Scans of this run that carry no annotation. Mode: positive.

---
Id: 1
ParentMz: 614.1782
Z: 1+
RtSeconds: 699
data:
  91.0568: 389
  114.0726: 185
  167.0550: 285
  169.0513: 214
  239.0937: 357
  241.0912: 465
  287.0058: 266
  299.0617: 250
  301.0575: 417
  356.0682: 265
  357.0663: 999
  358.0658: 397
  359.0640: 536
  422.9930: 189

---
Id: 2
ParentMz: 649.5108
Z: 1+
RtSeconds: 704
data:
  291.2026: 363
  307.1979: 703
  321.2141: 142
  335.2292: 599
  349.2446: 135
  363.2585: 172
  377.2752: 178
  391.2888: 139
  419.3232: 173
  431.3587: 151
  447.3538: 999
  475.3481: 705
  491.3795: 864
  507.3765: 175

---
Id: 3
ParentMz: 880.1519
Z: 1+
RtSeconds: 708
data:
  91.0567: 328
  149.0446: 368
  167.0549: 999
  225.0429: 206
  239.0942: 942
  240.0948: 220
  299.0612: 664
  300.0608: 236
  301.0577: 238
  420.9901: 212
  534.9675: 201
  535.9740: 186
  536.9670: 388
  554.9747: 190

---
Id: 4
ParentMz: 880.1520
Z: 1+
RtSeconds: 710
data:
  91.0567: 246
  149.0443: 279
  167.0547: 999
  221.0838: 138
  225.0414: 196
  239.0940: 790
  240.0952: 205
  241.0922: 171
  299.0600: 510
  300.0618: 165
  301.0571: 202
  420.9935: 160
  535.9742: 133
  536.9614: 234

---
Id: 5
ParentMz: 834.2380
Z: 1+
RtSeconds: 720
data:
  91.0567: 237
  167.0546: 531
  225.0417: 271
  239.0938: 837
  240.0940: 225
  299.0604: 999
  300.0613: 359
  301.0583: 286
  355.0683: 841
  356.0692: 484
  357.0664: 431
  359.0265: 401
  360.0279: 259
  361.0251: 220

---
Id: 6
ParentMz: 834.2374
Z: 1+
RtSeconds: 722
data:
  91.0568: 250
  167.0547: 511
  225.0419: 266
  239.0940: 850
  240.0948: 239
  299.0606: 999
  300.0614: 372
  301.0580: 388
  355.0684: 774
  356.0693: 396
  357.0666: 488
  359.0266: 406
  360.0276: 200
  361.0248: 274

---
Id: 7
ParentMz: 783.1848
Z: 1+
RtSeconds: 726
data:
  70.9259: 8
  86.9085: 29
  87.0195: 46
  98.0765: 9
  113.8689: 9
  209.8940: 9
  358.9052: 10
  440.9912: 11
  483.5600: 9
  504.1716: 11
  563.4522: 9
  657.0513: 9
  752.6856: 9
  783.1837: 999

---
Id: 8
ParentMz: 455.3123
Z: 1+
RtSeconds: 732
data:
  141.1274: 292
  171.0039: 140
  181.1184: 98
  189.0152: 122
  200.7942: 56
  202.8667: 56
  278.9333: 65
  315.1557: 999
  329.1343: 200
  329.1721: 243
  330.9326: 61
  339.0864: 57
  357.1671: 106
  387.1755: 83

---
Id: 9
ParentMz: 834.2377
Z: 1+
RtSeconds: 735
data:
  91.0567: 259
  167.0547: 540
  225.0420: 286
  239.0939: 868
  240.0947: 218
  299.0604: 999
  300.0607: 344
  301.0578: 398
  355.0684: 737
  356.0691: 384
  357.0666: 522
  359.0269: 391
  360.0273: 219
  361.0248: 273

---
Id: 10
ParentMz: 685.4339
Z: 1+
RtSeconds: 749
data:
  670.4074: 6
  685.4330: 999

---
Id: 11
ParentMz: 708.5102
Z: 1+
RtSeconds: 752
data:
  55.0303: 36
  439.2012: 131
  495.2645: 999
  551.3265: 739
  607.3904: 211

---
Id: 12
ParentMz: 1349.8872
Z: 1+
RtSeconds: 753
data:
  685.4316: 597
  686.4359: 999
  687.4388: 557
  727.4694: 51
  1130.9224: 34
  1315.6733: 35

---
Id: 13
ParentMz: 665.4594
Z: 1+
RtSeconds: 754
data:
  227.2000: 150
  228.2033: 98
  439.2056: 59
  440.2044: 155
  441.2088: 161
  495.2665: 136
  496.2673: 747
  497.2708: 999
  552.3292: 207
  553.3323: 465
  609.3960: 72

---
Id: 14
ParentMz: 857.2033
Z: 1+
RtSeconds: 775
data:
  77.0215: 11
  89.9953: 12
  95.1321: 39
  97.9117: 12
  105.0538: 12
  108.9603: 11
  149.8734: 12
  206.2368: 11
  228.9277: 11
  481.0840: 11
  528.3293: 11
  625.1758: 12
  782.9523: 12
  857.2026: 999

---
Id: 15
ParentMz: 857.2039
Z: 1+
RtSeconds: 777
data:
  95.1328: 40
  138.8299: 16
  141.0601: 15
  157.0644: 14
  181.9374: 14
  214.8411: 14
  253.8864: 16
  466.0978: 17
  467.2365: 17
  473.8734: 13
  571.5576: 16
  667.2130: 16
  826.1640: 15
  857.2012: 999

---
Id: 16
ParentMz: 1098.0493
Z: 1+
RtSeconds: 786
data:
  148.1686: 65
  218.0152: 72
  251.7619: 65
  356.8296: 69
  559.5147: 617
  560.5185: 999
  561.5215: 557
  564.5391: 65
  624.9506: 64
  682.1489: 69
  712.8751: 63
  757.4888: 67
  973.1778: 65
  1046.4609: 65

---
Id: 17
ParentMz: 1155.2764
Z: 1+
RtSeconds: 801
data:
  58.0765: 67
  66.8903: 58
  88.9047: 59
  139.0185: 63
  159.1222: 70
  192.1709: 70
  249.8292: 70
  340.3609: 65
  394.4735: 68
  949.5182: 67
  1051.3152: 70
  1067.1311: 77
  1155.2719: 999

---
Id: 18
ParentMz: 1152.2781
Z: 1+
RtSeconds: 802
data:
  150.9657: 51
  157.1525: 52
  170.1415: 52
  180.0279: 53
  355.7489: 51
  387.6557: 56
  394.4130: 63
  576.0584: 53
  659.5741: 51
  790.1998: 62
  1088.9105: 53
  1097.9065: 53
  1138.2855: 56
  1152.2799: 999

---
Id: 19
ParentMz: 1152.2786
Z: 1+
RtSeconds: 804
data:
  52.0537: 57
  98.0130: 56
  128.1400: 64
  132.9553: 62
  146.8876: 67
  196.0336: 66
  196.1679: 56
  201.9145: 55
  281.1794: 57
  330.8753: 59
  346.8027: 66
  390.4821: 60
  646.5486: 58
  1152.2780: 999

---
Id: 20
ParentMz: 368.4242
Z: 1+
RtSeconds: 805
data:
  353.2246: 6
  368.4236: 999

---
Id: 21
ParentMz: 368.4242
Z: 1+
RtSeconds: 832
data:
  368.0591: 6
  368.1506: 19
  368.2478: 166
  368.3322: 137
  368.3910: 18
  368.4237: 999

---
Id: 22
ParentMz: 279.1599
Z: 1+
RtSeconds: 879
data:
  78.0186: 171
  78.9132: 146
  114.0254: 172
  149.0233: 999
  230.8201: 174
  261.1099: 185
  279.1580: 300

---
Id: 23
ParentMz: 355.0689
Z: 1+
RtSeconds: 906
data:
  73.0464: 40
  88.9488: 37
  91.0567: 999
  114.0726: 241
  206.9407: 36
  268.9767: 400
  285.0084: 803
  286.9875: 277
  303.0193: 538
  305.0002: 44
  339.0407: 79
  345.0656: 44
  352.8586: 38
  355.0683: 804

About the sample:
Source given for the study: environmental samples
MS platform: Q Exactive
Setting: Station M, Pacific, deep water (>500 m)
Material: deep seawater dissolved organic matter
Title: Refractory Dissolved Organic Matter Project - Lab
